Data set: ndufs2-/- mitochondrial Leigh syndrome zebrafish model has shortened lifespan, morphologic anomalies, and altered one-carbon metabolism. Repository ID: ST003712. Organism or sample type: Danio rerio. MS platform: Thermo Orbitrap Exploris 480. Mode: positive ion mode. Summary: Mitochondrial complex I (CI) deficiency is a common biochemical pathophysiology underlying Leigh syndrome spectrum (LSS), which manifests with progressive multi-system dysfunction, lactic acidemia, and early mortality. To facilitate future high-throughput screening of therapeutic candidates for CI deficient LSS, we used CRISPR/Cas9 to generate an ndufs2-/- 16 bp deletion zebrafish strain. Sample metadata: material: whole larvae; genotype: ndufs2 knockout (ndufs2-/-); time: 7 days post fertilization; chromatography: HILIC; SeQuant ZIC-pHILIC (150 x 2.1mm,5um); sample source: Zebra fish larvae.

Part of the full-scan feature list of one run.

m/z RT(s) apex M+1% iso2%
196.047 474 7.6e5 - -
101.060 474 6.5e5 - -
312.131 474 6.0e5 - -
100.076 474 4.9e5 - -
586.033 474 3.2e5 - -
191.041 474 3.1e5 - -
116.034 474 2.6e5 - -
708.081 474 2.3e5 - -
208.047 474 2.1e5 - -
724.055 474 1.9e5 - -
423.173 474 1.8e5 - -
220.064 474 1.5e5 - -
272.018 474 1.4e5 - -
549.135 474 1.3e5 - -
201.072 474 1.2e5 - -
117.074 474 9.7e4 - -
315.128 474 8.1e4 - -
374.131 476 6.7e5 19 -
169.986 476 4.4e5 - -
218.029 476 2.5e5 - -
234.003 476 2.3e5 - -
207.015 476 1.9e5 - -
203.114 476 1.8e5 - -
140.002 476 1.6e5 - -
178.121 476 1.4e5 - -
381.080 476 1.3e5 - -
190.144 476 8.0e4 - -
123.085 477 1.5e6 - -
260.125 477 6.9e5 - -
269.077 477 2.7e5 - -
258.145 477 2.0e5 - -
194.033 477 1.7e5 - -
155.043 477 1.5e5 - -
192.999 477 1.3e5 - -
112.087 477 1.0e5 - -
145.097 477 9.6e4 - -
199.192 477 8.0e4 - -
284.135 479 2.8e5 - -
146.165 479 2.7e5 - -
424.070 479 2.4e5 - -
